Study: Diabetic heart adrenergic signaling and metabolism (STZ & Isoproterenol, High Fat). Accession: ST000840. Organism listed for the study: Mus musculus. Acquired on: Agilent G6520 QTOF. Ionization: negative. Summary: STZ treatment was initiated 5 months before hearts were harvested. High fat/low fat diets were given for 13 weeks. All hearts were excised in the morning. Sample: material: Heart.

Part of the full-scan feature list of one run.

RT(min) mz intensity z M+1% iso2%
12.47 177.025 7.8e2 - - -
12.47 361.171 7.3e2 - - -
12.47 217.087 6.5e2 - - -
12.49 434.264 9.4e2 - - -
12.49 176.883 8.8e2 - - -
12.49 255.810 8.4e2 - - -
12.49 636.190 7.5e2 - - -
12.51 290.050 8.1e2 - - -
12.51 460.208 7.1e2 - - -
12.51 711.905 6.8e2 - - -
12.51 223.991 6.6e2 - - -
12.52 289.047 1.2e3 - - -
12.52 248.028 1.1e3 - - -
12.52 432.239 1.0e3 - - -
12.52 268.885 9.8e2 - - -
12.52 261.038 6.4e2 - - -
12.54 317.077 1.2e3 - - -
12.54 275.204 7.9e2 - - -
12.54 504.265 7.8e2 - - -
12.54 729.335 7.3e2 - - -
12.54 582.340 7.0e2 - - -
12.56 272.868 1.0e3 - - -
12.56 289.892 7.9e2 - - -
12.56 332.089 7.3e2 - - -
12.56 671.302 7.0e2 - - -
12.57 463.247 1.2e3 - - -
12.57 389.103 1.1e3 - - -
12.57 304.046 8.3e2 - - -
12.57 448.245 7.9e2 - - -
12.57 348.074 6.3e2 - - -
12.59 673.331 1.2e3 - - -
12.59 636.182 9.1e2 - - -
12.59 221.827 7.6e2 - - -
12.61 390.231 1.0e3 - - -
12.61 336.883 7.7e2 - - -
12.61 727.333 7.6e2 - - -
12.61 360.123 6.5e2 - - -
12.62 248.032 9.0e2 - - -
12.62 504.256 7.9e2 - - -
12.64 346.073 1.0e3 - - -
12.64 390.109 9.4e2 - - -
12.64 317.081 8.9e2 - - -
12.64 176.887 8.0e2 - - -
12.64 431.158 7.7e2 - - -
12.64 193.041 7.5e2 - - -
12.64 291.079 6.6e2 - - -
12.64 591.305 6.4e2 - - -
12.66 248.958 1.1e3 - - -
12.66 402.117 1.0e3 - - -
12.66 474.228 9.4e2 - - -
12.66 663.325 7.2e2 - - -
12.66 709.327 6.8e2 - - -
12.67 331.084 1.2e3 - - -
12.67 444.213 1.1e3 - - -
12.67 391.259 1.0e3 - - -
12.67 519.245 9.5e2 - - -
12.67 257.909 7.6e2 - - -
12.69 364.871 1.1e3 - - -
12.69 661.339 9.3e2 1 52 -
12.69 458.193 7.8e2 - - -
12.69 299.805 7.3e2 - - -
12.69 134.963 6.8e2 - - -
12.69 471.231 6.5e2 - - -
12.72 275.091 9.7e2 - - -
12.72 582.344 6.5e2 - - -
12.75 138.930 7.8e2 - - -
12.75 419.188 7.6e2 - - -
12.75 304.044 7.5e2 - - -
12.75 519.257 6.4e2 - - -
12.75 230.901 6.3e2 - - -
12.77 168.825 1.2e3 - - -
12.77 290.052 7.3e2 - - -
12.77 476.293 7.1e2 - - -
12.79 177.027 9.1e2 - - -
12.79 446.222 8.6e2 - - -
12.79 545.267 6.5e2 - - -
12.80 517.253 1.2e3 - - -
12.80 331.088 1.2e3 - - -
12.80 729.327 8.7e2 - - -
12.82 617.318 1.0e3 - - -
12.82 177.022 7.3e2 - - -
12.82 211.917 6.5e2 - - -
12.84 491.242 9.4e2 - - -
12.84 288.051 9.3e2 - - -
12.84 259.966 8.6e2 - - -
12.84 505.248 8.6e2 - - -
12.85 637.318 9.5e2 - - -
12.85 275.203 9.4e2 - - -
12.85 262.989 8.5e2 - - -
12.85 1121.961 6.5e2 - - -
12.87 472.226 1.3e3 - - -
12.87 289.050 1.0e3 - - -
12.87 432.236 9.5e2 - - -
12.87 195.019 9.3e2 - - -
12.87 431.150 7.8e2 - - -
12.87 486.224 7.7e2 - - -
12.87 261.110 7.0e2 - - -
12.87 274.862 6.8e2 - - -
12.87 217.084 6.4e2 - - -
12.89 448.249 1.0e3 - - -
12.89 445.202 8.5e2 - - -
12.89 499.251 6.8e2 - - -
12.90 529.265 1.2e3 - - -
12.90 404.206 1.0e3 - - -
12.90 233.028 9.0e2 - - -
12.90 304.153 7.6e2 - - -
12.90 471.234 7.6e2 - - -
12.90 465.116 6.7e2 - - -
12.94 607.348 9.7e2 - - -
12.94 163.828 7.4e2 - - -
12.95 346.077 1.0e3 - - -
12.95 253.000 1.0e3 - - -
12.95 502.241 7.8e2 - - -
12.97 444.216 1.1e3 - - -
12.97 176.884 9.8e2 - - -
12.97 421.200 9.0e2 - - -
12.97 418.217 8.1e2 - - -
12.97 402.984 6.7e2 - - -
12.97 319.073 6.5e2 - - -
12.99 937.966 7.5e2 - - -
12.99 444.111 7.5e2 - - -
12.99 699.348 6.6e2 - - -
12.99 545.258 6.6e2 - - -
13.00 473.245 1.2e3 - - -
13.00 499.259 7.4e2 - - -
13.02 504.261 1.1e3 - - -
13.02 262.993 1.0e3 - - -
13.02 391.254 9.6e2 - - -
13.02 431.157 8.0e2 - - -
13.02 318.129 6.5e2 - - -
13.04 248.029 1.2e3 - - -
13.04 312.889 8.7e2 - - -
13.04 520.088 7.2e2 - - -
13.05 475.272 1.2e3 - - -
13.05 531.262 9.3e2 - - -
13.05 402.123 8.5e2 - - -
13.05 259.963 7.7e2 - - -
13.05 477.246 7.2e2 - - -
13.05 519.252 6.8e2 - - -
13.07 408.257 9.8e2 - - -
13.07 544.263 6.8e2 - - -
13.07 729.336 6.4e2 - - -
13.09 502.235 9.5e2 - - -
13.09 527.252 9.0e2 - - -
13.09 460.210 7.0e2 - - -
13.09 304.148 7.0e2 - - -
13.09 643.322 7.0e2 - - -
13.10 532.271 6.4e2 - - -
13.12 504.260 1.0e3 - - -
13.12 332.090 8.1e2 - - -
13.12 476.292 7.8e2 - - -
13.12 261.038 7.2e2 - - -
13.12 174.816 7.1e2 - - -
13.12 697.321 6.7e2 - - -
13.12 619.317 6.6e2 - - -
13.14 486.225 9.9e2 - - -
13.14 233.027 9.8e2 - - -
13.14 636.326 7.9e2 - - -
13.14 288.049 7.7e2 - - -
13.15 316.045 1.0e3 - - -
13.15 505.251 9.5e2 - - -
13.15 499.250 8.5e2 - - -
13.15 288.052 7.2e2 - - -
13.17 326.008 1.1e3 - - -
13.17 289.059 9.4e2 - - -
13.17 208.057 8.0e2 - - -
13.17 460.217 7.9e2 - - -
13.17 261.107 7.6e2 - - -
13.19 530.277 1.1e3 - - -
13.19 275.088 1.0e3 - - -
13.19 419.187 8.9e2 - - -
13.19 156.935 8.6e2 - - -
13.19 291.082 7.3e2 - - -
13.19 275.035 6.3e2 - - -
13.20 462.245 1.1e3 - - -
13.20 502.239 9.8e2 - - -
13.20 404.212 8.4e2 - - -
13.20 984.951 6.7e2 - - -
13.20 270.880 6.7e2 - - -
13.22 490.261 1.0e3 - - -
13.22 402.117 9.5e2 - - -
13.24 591.306 8.6e2 - - -
13.24 475.263 8.0e2 - - -
13.24 421.200 7.7e2 - - -
13.24 514.262 7.3e2 - - -
13.24 146.020 7.0e2 - - -
13.24 675.325 6.6e2 - - -
13.24 328.940 6.6e2 - - -
13.25 637.314 9.8e2 - - -
13.25 312.888 8.9e2 - - -
13.25 138.929 8.4e2 - - -
13.25 365.202 8.4e2 - - -
13.25 235.097 8.1e2 - - -
13.25 259.965 7.6e2 - - -
13.25 401.176 7.5e2 - - -
13.25 361.162 6.9e2 - - -
13.25 331.249 6.8e2 - - -
13.27 341.013 1.1e3 - - -
13.27 431.157 9.7e2 - - -
13.27 390.104 8.6e2 - - -
13.27 289.896 6.9e2 - - -
13.27 544.276 6.6e2 - - -
13.29 329.076 1.2e3 - - -
13.29 289.051 1.1e3 - - -
13.29 289.892 8.9e2 - - -
13.29 415.150 7.9e2 - - -
13.29 729.326 6.7e2 1 72 -
13.29 406.222 6.5e2 - - -
13.30 502.235 9.1e2 - - -
13.32 637.323 1.1e3 - - -
13.32 486.232 1.0e3 - - -
13.32 252.992 1.0e3 - - -
13.32 671.307 9.7e2 - - -
13.32 474.227 9.7e2 - - -
13.32 423.252 8.5e2 - - -
13.32 619.305 6.4e2 - - -
13.34 262.990 8.9e2 - - -
13.34 519.254 7.9e2 - - -
13.34 663.318 7.0e2 - - -
13.35 521.086 9.6e2 - - -
13.37 289.046 1.0e3 - - -
13.37 582.340 8.6e2 - - -
13.37 391.257 8.6e2 - - -
13.37 283.245 8.4e2 - - -
13.37 389.110 7.5e2 - - -
13.37 299.804 7.0e2 - - -
13.37 347.196 6.7e2 - - -
13.37 458.191 6.4e2 - - -
13.38 304.153 7.0e2 - - -
13.38 674.336 6.9e2 - - -
13.38 278.134 6.9e2 - - -
13.40 233.031 1.1e3 - - -
13.40 446.213 8.9e2 - - -
13.40 545.269 7.9e2 - - -
13.40 418.225 7.7e2 - - -
13.42 297.807 1.1e3 - - -
13.42 176.969 8.0e2 - - -
13.42 288.054 7.3e2 - - -
13.42 516.260 7.1e2 - - -
13.43 198.943 9.2e2 - - -
13.43 450.281 8.0e2 - - -
13.43 546.275 6.5e2 - - -
13.45 196.983 1.1e3 - - -
13.45 607.351 9.8e2 - - -
13.45 195.020 9.3e2 - - -
13.47 491.241 1.1e3 - - -
13.47 699.343 8.1e2 - - -
13.48 341.010 8.3e2 - - -
13.48 563.321 7.1e2 - - -
13.48 675.335 6.5e2 - - -
13.50 505.245 1.0e3 - - -
13.50 289.055 9.2e2 - - -
13.50 275.086 9.0e2 - - -
13.50 283.248 8.9e2 - - -
13.50 448.241 8.7e2 - - -
13.50 415.152 8.2e2 - - -
13.52 408.260 1.2e3 - - -
13.52 248.960 1.1e3 - - -
13.52 545.261 7.4e2 - - -
13.52 938.953 7.3e2 - - -
13.52 367.220 6.4e2 - - -
13.53 389.103 9.7e2 - - -
13.53 253.003 9.5e2 - - -
13.53 192.057 9.4e2 - - -
13.53 460.222 8.1e2 - - -
13.53 527.262 7.6e2 - - -
13.53 544.271 6.9e2 - - -
13.55 255.807 1.0e3 - - -
13.55 671.306 9.6e2 - - -
13.55 346.074 8.7e2 - - -
13.55 120.027 7.5e2 - - -
13.55 401.172 6.3e2 - - -
13.57 446.216 1.1e3 - - -
13.57 316.046 9.6e2 - - -
13.57 471.239 7.8e2 - - -
13.57 288.051 7.8e2 - - -
13.57 346.079 7.5e2 - - -
13.57 304.154 7.2e2 - - -
13.57 259.905 6.9e2 - - -
13.60 331.085 1.2e3 - - -
13.60 326.013 1.1e3 - - -
13.60 505.255 1.0e3 - - -
13.60 530.294 8.8e2 - - -
13.60 474.228 8.2e2 - - -
13.62 388.109 1.2e3 - - -
13.62 458.195 7.9e2 - - -
13.62 347.192 7.6e2 - - -
13.62 636.326 7.4e2 - - -
13.62 404.114 6.4e2 - - -
13.65 172.819 1.1e3 - - -
13.65 270.885 8.1e2 - - -
13.65 450.272 7.3e2 - - -
13.67 491.245 1.2e3 - - -
13.67 275.091 1.2e3 - - -
13.67 477.249 1.0e3 - - -
13.67 331.082 9.2e2 - - -
13.68 444.220 1.2e3 - - -
13.68 419.187 8.8e2 - - -
13.68 619.317 7.9e2 - - -
13.68 138.931 7.3e2 - - -
13.68 528.261 7.2e2 - - -
13.68 532.278 7.0e2 - - -
13.68 729.326 6.6e2 - - -
13.70 505.250 1.1e3 - - -
13.70 329.074 1.1e3 - - -
13.70 299.804 8.0e2 - - -
13.70 156.936 7.6e2 - - -
13.72 607.353 1.1e3 - - -
13.72 390.110 9.7e2 - - -
13.72 458.201 8.8e2 - - -
13.72 460.208 8.5e2 - - -
13.72 527.256 8.0e2 - - -
13.72 471.234 7.5e2 - - -
13.73 341.014 9.8e2 - - -
13.73 637.310 8.8e2 - - -
13.73 402.126 7.9e2 - - -
13.73 257.909 7.6e2 - - -
13.73 318.126 7.5e2 - - -
13.75 360.123 7.0e2 - - -
13.75 285.081 6.9e2 - - -
13.77 257.804 8.7e2 - - -
13.77 727.328 8.5e2 - - -
13.77 372.111 7.8e2 - - -
13.77 332.094 6.8e2 - - -
13.77 221.826 6.6e2 - - -
13.78 418.220 8.7e2 - - -
13.78 603.933 6.6e2 - - -
13.78 364.218 6.5e2 - - -
13.80 262.993 1.0e3 - - -
13.82 661.339 9.3e2 - - -
13.82 446.221 8.9e2 - - -
13.82 545.271 7.2e2 - - -
13.83 404.211 9.5e2 - - -
13.83 331.251 7.6e2 - - -
13.83 436.252 6.8e2 - - -
13.83 471.239 6.7e2 - - -
13.85 459.281 1.1e3 - - -
13.85 317.081 8.6e2 - - -
13.85 288.051 8.1e2 - - -
13.85 445.228 7.2e2 - - -
13.87 443.115 1.1e3 - - -
13.87 196.980 8.2e2 - - -
13.87 516.260 7.2e2 - - -
13.87 544.277 7.1e2 - - -
13.87 521.081 6.7e2 - - -
13.87 525.312 6.6e2 - - -
13.88 607.352 1.0e3 - - -
13.88 341.014 9.4e2 - - -
13.88 460.286 7.6e2 - - -
13.88 304.150 6.9e2 - - -
13.88 485.243 6.5e2 - - -
13.90 486.228 1.1e3 - - -
13.90 490.268 1.1e3 - - -
13.90 828.954 7.6e2 - - -
13.90 532.281 6.5e2 - - -
13.90 543.262 6.4e2 - - -
13.92 317.077 1.2e3 - - -
13.92 444.222 1.0e3 - - -
13.92 248.956 9.2e2 - - -
13.92 366.868 8.6e2 - - -
13.92 211.918 7.7e2 - - -
13.93 450.282 1.1e3 - - -
13.93 419.188 7.8e2 - - -
13.95 259.965 8.1e2 - - -
13.95 270.888 7.8e2 - - -
13.95 445.235 7.7e2 - - -
13.95 420.218 7.5e2 - - -
13.95 415.156 7.3e2 - - -
13.95 675.337 6.8e2 - - -
13.95 465.113 6.6e2 - - -
13.95 1009.965 6.4e2 - - -
13.95 120.027 6.4e2 - - -
13.97 176.885 9.4e2 - - -
13.97 217.088 7.4e2 - - -
13.97 257.911 6.9e2 - - -
13.97 188.927 6.7e2 - - -
13.98 116.920 9.4e2 - - -
13.98 248.959 9.2e2 - - -
13.98 361.170 8.9e2 - - -
13.98 421.204 6.7e2 - - -
13.98 431.251 6.7e2 - - -
13.98 235.908 6.6e2 - - -
14.00 448.248 1.2e3 - - -
14.00 274.865 8.4e2 - - -
14.00 663.324 8.1e2 - - -
14.01 529.260 1.2e3 - - -
14.01 331.083 8.3e2 - - -
14.01 474.246 8.1e2 - - -
14.01 546.282 6.9e2 - - -
14.01 328.937 6.4e2 - - -
14.03 475.276 1.1e3 - - -
14.03 270.883 1.1e3 - - -
14.03 582.344 9.2e2 - - -
14.05 278.138 8.1e2 - - -
14.05 402.117 7.9e2 - - -
14.05 521.089 7.9e2 - - -
14.05 519.257 7.8e2 - - -
14.05 471.247 7.8e2 - - -
14.05 520.086 7.2e2 - - -
14.06 275.087 9.2e2 - - -
